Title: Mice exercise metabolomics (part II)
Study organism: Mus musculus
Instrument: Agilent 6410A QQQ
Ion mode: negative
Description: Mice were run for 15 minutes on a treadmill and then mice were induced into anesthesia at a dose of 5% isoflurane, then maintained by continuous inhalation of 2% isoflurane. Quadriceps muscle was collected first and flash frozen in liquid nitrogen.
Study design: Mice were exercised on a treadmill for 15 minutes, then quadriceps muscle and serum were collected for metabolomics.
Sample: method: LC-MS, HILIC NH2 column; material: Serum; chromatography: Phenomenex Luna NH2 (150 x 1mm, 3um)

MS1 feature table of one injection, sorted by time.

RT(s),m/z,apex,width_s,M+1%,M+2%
522,228.986,2.1e3,42,-,-
522,312.987,2.0e3,33,-,-
522,568.871,2.0e3,15,-,-
522,455.006,2.0e3,8,-,-
522,708.820,1.7e3,15,-,-
523,620.851,3.0e3,22,-,-
523,680.810,2.1e3,27,-,-
523,204.943,1.8e3,16,-,-
523,738.758,1.8e3,8,-,-
523,178.051,1.7e3,60,-,-
523,696.960,1.6e3,14,-,-
524,658.759,2.0e3,5,-,-
524,378.928,1.8e3,17,-,-
524,316.947,1.7e3,8,-,-
524,516.813,1.7e3,17,-,-
524,650.859,1.6e3,13,-,-
525,368.948,5.0e3,39,-,-
525,480.897,4.0e3,46,-,-
525,596.811,2.6e3,11,-,-
525,982.995,1.7e3,40,-,-
526,232.891,2.6e3,32,-,-
526,630.735,2.2e3,18,-,-
526,510.908,2.2e3,29,-,-
526,566.873,1.9e3,27,-,-
526,594.811,1.9e3,30,-,-
526,714.730,1.7e3,7,-,-
527,426.907,2.7e3,33,-,-
527,536.857,2.7e3,43,-,-
527,428.905,2.6e3,34,-,-
527,508.910,2.3e3,34,-,-
527,398.950,2.2e3,12,-,-
527,656.764,2.1e3,15,-,-
527,736.771,1.8e3,6,-,-
527,602.785,1.7e3,13,-,-
528,456.853,3.1e3,31,-,-
528,654.772,2.5e3,14,-,-
528,264.898,1.9e3,22,-,-
528,486.870,1.6e3,16,-,-
529,221.013,4.6e3,14,-,-
529,344.905,3.8e3,33,-,-
529,540.849,1.8e3,14,-,-
530,346.901,3.0e3,34,-,-
530,620.768,1.8e3,12,-,-
530,548.641,1.6e3,14,-,-
531,234.888,2.6e3,35,-,-
531,296.927,2.4e3,39,-,-
531,400.890,1.7e3,30,-,-
532,398.894,4.4e3,36,-,-
532,454.854,2.5e3,33,-,-
532,572.767,2.3e3,27,-,-
532,618.857,2.1e3,11,-,-
532,528.983,2.0e3,9,-,-
532,652.764,1.8e3,11,-,-
532,272.882,1.7e3,20,-,-
532,568.864,1.6e3,13,-,-
533,538.857,3.2e3,38,-,-
533,620.858,2.3e3,9,-,-
533,288.943,1.8e3,31,-,-
533,274.880,1.6e3,6,-,-
534,232.891,3.3e3,8,-,-
534,174.933,2.2e3,65,-,-
534,161.994,2.1e3,11,-,-
534,404.860,1.9e3,26,-,-
534,486.862,1.7e3,10,-,-
534,298.925,1.7e3,26,-,-
535,458.848,1.8e3,10,-,-
536,396.896,4.8e3,40,-,-
536,320.861,3.1e3,18,-,-
536,492.764,1.9e3,13,-,-
536,968.315,1.8e3,6,-,-
536,610.676,1.7e3,8,-,-
536,550.638,1.7e3,18,-,-
536,548.722,1.7e3,18,-,-
536,262.901,1.7e3,22,-,-
537,314.893,6.4e3,42,-,-
537,374.849,3.3e3,25,-,-
537,372.852,2.7e3,25,-,-
537,204.940,2.4e3,94,-,-
537,490.767,2.3e3,15,-,-
537,466.723,1.7e3,11,-,-
538,558.595,4.4e3,9,-,-
538,504.630,4.1e3,10,-,-
538,322.857,3.8e3,25,-,-
538,970.298,2.8e3,8,-,-
538,96.923,2.7e3,30,-,-
538,318.888,2.3e3,35,-,-
538,1010.028,2.3e3,21,-,-
538,824.404,1.9e3,6,-,-
538,550.720,1.8e3,19,-,-
538,432.806,1.8e3,22,-,-
538,376.846,1.7e3,20,-,-
538,1032.257,1.7e3,6,-,-
538,496.741,1.6e3,10,-,-
539,560.592,6.6e3,11,-,-
539,150.887,6.1e3,17,-,-
539,152.884,6.0e3,18,-,-
539,272.796,4.7e3,11,-,-
539,798.421,3.6e3,11,-,-
539,620.549,3.5e3,10,-,-
539,564.587,3.3e3,9,-,-
539,1028.261,2.9e3,8,-,-
539,514.810,2.8e3,28,-,-
539,212.839,2.3e3,17,-,-
539,380.815,2.0e3,13,-,-
539,606.684,2.0e3,8,-,-
539,823.407,1.9e3,8,-,-
539,1146.178,1.8e3,7,-,-
539,330.755,1.8e3,14,-,-
539,956.978,1.7e3,26,-,-
542,340.914,6.1e3,20,-,-
542,478.855,3.1e3,17,-,-
542,538.801,2.9e3,20,-,-
542,526.934,2.4e3,13,-,-
542,450.912,2.2e3,21,-,-
542,614.577,1.8e3,39,-,-
543,290.835,5.3e3,31,-,-
543,396.866,4.5e3,22,-,-
543,502.894,3.1e3,17,-,-
543,234.881,2.8e3,28,-,-
543,335.012,2.6e3,20,-,-
543,171.140,2.5e3,62,-,-
543,207.066,2.5e3,7,-,-
543,318.870,2.4e3,28,-,-
543,248.830,2.3e3,11,-,-
543,324.832,2.2e3,27,-,-
543,548.585,1.9e3,29,-,-
543,572.706,1.9e3,23,-,-
543,272.868,1.9e3,34,-,-
543,428.869,1.9e3,32,-,-
543,446.944,1.8e3,17,-,-
544,392.961,3.2e3,25,-,-
544,480.855,2.9e3,18,-,-
544,232.885,2.7e3,26,-,-
544,536.804,2.3e3,18,-,-
544,448.631,2.3e3,4,-,-
544,654.689,2.2e3,6,-,-
544,512.763,2.0e3,23,-,-
544,426.870,1.9e3,7,-,-
544,400.861,1.9e3,17,-,-
544,516.756,1.9e3,8,-,-
544,774.371,1.7e3,33,-,-
545,398.863,4.3e3,22,-,-
545,283.252,2.9e3,56,-,-
545,282.963,2.3e3,18,-,-
545,632.650,1.8e3,22,-,-
545,548.667,1.8e3,28,-,-
546,514.762,2.9e3,22,-,-
546,826.295,2.3e3,6,-,-
546,492.717,2.0e3,25,-,-
546,550.584,1.8e3,11,-,-
547,316.872,6.8e3,27,-,-
547,374.822,3.2e3,30,-,-
547,258.920,3.2e3,15,-,-
547,320.842,3.0e3,56,-,-
547,250.826,2.8e3,46,-,-
547,791.355,2.2e3,5,-,-
547,350.783,1.9e3,14,-,-
547,402.832,1.7e3,28,-,-
548,344.880,2.7e3,32,-,-
548,428.865,1.8e3,8,-,-
548,630.653,1.8e3,17,-,-
549,432.772,2.1e3,20,-,-
549,376.820,1.9e3,28,-,-
549,466.683,1.8e3,31,-,-
550,292.832,6.6e3,35,-,-
550,255.224,5.8e3,63,-,-
550,294.828,3.8e3,29,-,-
550,207.067,2.3e3,45,-,-
550,161.996,2.2e3,21,-,-
550,776.367,2.0e3,31,-,-
550,426.872,1.9e3,28,-,-
552,119.042,2.8e3,50,-,-
552,490.721,2.4e3,26,-,-
552,161.999,2.1e3,16,-,-
552,778.368,1.7e3,32,-,-
553,252.823,1.7e3,42,-,-
554,322.838,3.6e3,55,-,-
554,823.296,3.6e3,12,-,-
555,286.930,2.0e3,17,-,-
555,542.572,2.0e3,38,-,-
555,556.627,1.8e3,31,-,-
555,550.586,1.7e3,19,-,-
556,706.419,1.6e3,11,-,-
557,350.782,2.0e3,21,-,-
557,468.678,1.7e3,35,-,-
558,258.916,3.3e3,24,-,-
558,262.891,1.7e3,48,-,-
559,978.850,5.1e3,44,-,-
559,981.890,1.9e3,42,-,-
559,1176.991,1.8e3,17,89,-
560,1119.026,2.4e3,18,-,-
560,272.863,1.8e3,15,-,-
560,681.428,1.6e3,18,-,-
561,1056.094,3.6e3,77,-,-
562,787.371,2.8e3,19,-,-
562,1175.984,2.3e3,68,-,-
562,879.255,2.2e3,74,-,-
563,1147.009,3.9e3,75,-,-
563,1114.042,3.0e3,76,-,-
563,248.829,2.5e3,26,-,-
563,938.202,2.1e3,77,-,-
563,1171.992,2.1e3,47,-,-
563,143.112,1.9e3,62,-,-
564,1089.060,3.6e3,77,-,-
564,967.179,3.1e3,63,-,-
564,1173.987,2.7e3,64,-,-
565,1144.014,5.4e3,73,-,-
565,157.126,2.8e3,68,-,-
566,805.888,4.1e3,53,-,-
566,1113.045,2.1e3,46,-,-
567,1146.010,6.0e3,74,-,-
567,971.168,5.0e3,76,-,-
567,1142.019,3.0e3,77,-,-
567,1174.985,2.7e3,64,-,-
568,1086.066,6.4e3,74,69,98
568,883.246,5.9e3,73,78,-
568,969.172,5.3e3,73,-,-
568,974.164,4.4e3,74,-,-
568,966.180,4.2e3,75,-,-
568,1149.006,2.5e3,74,-,-
568,1054.098,2.2e3,50,-,-
568,498.677,1.9e3,30,-,-
569,914.218,5.5e3,74,-,-
569,793.340,5.3e3,73,-,-
569,881.250,4.7e3,72,-,-
569,913.220,4.3e3,73,-,-
569,851.278,3.9e3,72,-,-
569,908.229,3.8e3,75,-,-
569,787.378,2.8e3,69,-,-
569,248.964,2.6e3,63,-,-
569,1172.988,2.4e3,67,-,-
569,944.190,2.1e3,60,-,-
569,288.968,2.0e3,13,-,-
570,1145.013,4.3e3,72,-,-
570,1001.139,4.1e3,75,78,-
570,1084.071,4.1e3,75,-,-
570,763.356,3.7e3,73,-,-
570,212.018,3.7e3,49,-,-
570,1116.038,3.6e3,76,-,-
570,789.373,3.3e3,75,-,-
570,1034.108,2.5e3,73,-,-
570,1120.035,1.9e3,72,-,-
570,967.692,1.8e3,72,-,-
571,1090.059,4.0e3,74,45,-
571,880.253,3.8e3,74,-,-
571,1024.126,3.3e3,75,61,-
571,939.199,3.1e3,71,-,-
571,681.425,2.4e3,62,-,-
571,733.384,2.2e3,74,-,-
571,857.269,1.9e3,73,-,-
571,382.781,1.8e3,39,-,-
571,286.926,1.8e3,11,-,-
571,264.887,1.8e3,54,-,-
572,1058.090,4.5e3,73,-,-
572,826.298,4.3e3,67,64,-
572,1060.086,3.4e3,72,-,-
572,1031.112,3.0e3,74,-,-
572,249.028,2.5e3,21,-,-
572,288.971,2.0e3,8,-,-
572,1106.712,1.6e3,45,-,-
573,1148.007,4.2e3,74,-,-
573,941.195,3.8e3,75,92,74
573,1115.040,3.6e3,76,-,-
573,768.348,3.4e3,71,-,-
573,821.306,3.0e3,73,-,-
573,973.165,2.8e3,70,-,-
573,1150.004,2.3e3,73,46,-
573,1176.982,2.1e3,56,-,-
573,709.401,2.1e3,70,56,-
573,820.310,1.8e3,60,-,-
574,800.318,5.9e3,69,-,-
574,648.457,5.8e3,69,-,-
574,1118.036,3.4e3,77,75,-
574,1055.096,2.6e3,75,-,-
574,966.694,1.9e3,72,-,-
574,848.287,1.8e3,48,-,-
574,684.422,1.6e3,67,-,-
575,737.377,5.1e3,71,-,-
575,1057.091,4.6e3,73,-,-
575,682.425,4.2e3,68,-,-
575,791.362,3.9e3,70,-,-
575,940.197,3.7e3,74,-,-
575,646.462,3.7e3,64,-,-
575,732.387,3.6e3,70,-,-
575,1085.068,3.3e3,75,-,-
575,997.147,3.2e3,78,-,-
575,1061.085,2.6e3,73,-,-
576,764.355,5.0e3,72,-,-
576,707.404,2.7e3,72,-,-
576,261.047,2.2e3,46,-,-
576,286.927,1.8e3,27,-,-
577,999.143,4.9e3,74,-,-
577,797.324,3.8e3,67,-,-
577,589.508,2.9e3,52,-,-
577,380.788,2.3e3,62,-,-
577,1003.136,2.1e3,74,-,-
577,204.064,1.8e3,29,-,-
577,288.966,1.6e3,8,-,-
578,850.282,5.1e3,73,-,-
578,822.304,4.7e3,73,-,-
578,708.403,2.5e3,68,-,-
578,762.358,2.2e3,69,-,-
578,964.192,1.8e3,62,66,-
578,1086.728,1.7e3,58,-,-
578,344.879,1.6e3,16,-,-
579,823.302,5.4e3,73,-,-
579,1029.116,4.5e3,72,-,-
579,998.145,4.2e3,73,-,-
579,915.217,2.2e3,73,-,-
580,1059.088,3.8e3,75,-,-
580,916.216,2.7e3,70,-,-
581,679.428,4.8e3,68,-,-
581,324.829,2.0e3,28,-,-
581,976.161,2.0e3,75,-,-
581,828.293,1.7e3,54,-,-
582,882.248,5.7e3,74,-,-
582,856.270,5.4e3,71,-,-
582,825.298,5.4e3,73,-,-
582,1032.111,5.2e3,70,27,-
582,1000.142,4.6e3,76,-,-
582,996.149,2.7e3,70,-,-
582,968.692,2.0e3,71,-,-
582,652.451,1.8e3,51,-,-
582,450.629,1.7e3,63,-,-
583,824.300,5.9e3,73,-,-
583,249.029,2.3e3,31,-,-
583,886.243,2.3e3,72,-,-
583,705.406,2.2e3,50,-,-
584,619.482,4.5e3,70,-,-
584,742.370,1.8e3,64,-,-
585,247.033,5.1e3,59,-,-
585,767.349,4.4e3,73,-,-
585,1143.016,3.4e3,76,-,-
585,617.486,3.0e3,70,-,-
586,382.694,5.2e3,49,-,-
586,131.052,4.1e3,28,-,-
586,740.373,4.0e3,68,-,-
586,706.406,2.8e3,64,-,-
587,674.439,5.2e3,73,54,-
587,650.454,4.5e3,68,65,-
587,1117.036,3.6e3,75,-,-
587,909.226,3.2e3,73,-,-
587,885.244,3.1e3,70,-,-
587,1092.056,1.9e3,62,33,-
588,765.353,5.8e3,72,-,-
588,735.380,4.9e3,70,-,-
588,614.494,2.4e3,68,-,-
588,298.975,1.8e3,37,-,-
589,649.455,5.9e3,69,-,-
589,766.351,5.9e3,70,-,-
589,388.684,5.5e3,50,-,-
589,677.431,5.4e3,71,-,-
589,588.513,2.0e3,50,-,-
590,802.317,2.3e3,71,-,-
590,769.346,2.3e3,74,-,-
593,556.544,5.5e3,67,-,-
593,208.931,1.8e3,33,-,-
593,788.344,1.7e3,30,-,-
594,96.931,4.4e3,64,-,-
594,332.730,2.3e3,44,-,-
595,624.476,4.5e3,63,-,-
595,858.268,2.6e3,69,-,-
596,591.505,2.9e3,53,-,-
596,390.680,2.1e3,28,-,-
597,592.504,2.0e3,50,-,-
597,249.027,2.0e3,7,-,-
597,568.524,1.7e3,50,-,-
598,448.631,6.3e3,49,-,-
598,212.836,5.6e3,58,-,-
598,508.577,3.0e3,51,-,-
599,1113.043,1.7e3,29,-,-
600,154.884,5.9e3,56,-,-
600,647.458,4.8e3,59,-,-
601,566.528,4.7e3,66,-,-
601,590.507,3.5e3,48,-,-
601,621.479,3.4e3,67,-,-
603,274.780,2.7e3,45,-,-
608,382.702,4.7e3,13,-,-
608,647.464,4.4e3,13,-,-
608,666.289,2.6e3,11,40,-
608,141.030,1.9e3,6,-,-
608,1062.085,1.8e3,75,-,-
609,247.043,5.0e3,13,-,-
609,595.265,2.1e3,10,-,-
610,274.790,2.5e3,14,-,-
611,154.893,6.2e3,13,-,-
612,212.845,5.4e3,13,-,-
612,270.973,4.5e3,11,18,-
612,539.205,2.4e3,11,38,-
612,157.135,1.9e3,11,-,-
613,96.939,3.7e3,13,-,-
613,168.088,3.4e3,11,-,-
615,388.693,4.9e3,13,-,-
615,173.114,4.5e3,12,-,-
615,589.516,2.7e3,13,-,-
615,592.511,2.0e3,13,-,-
615,390.690,1.9e3,13,-,-
615,705.411,1.6e3,6,-,-
616,958.850,2.1e3,43,-,-
616,1033.852,2.0e3,25,-,-
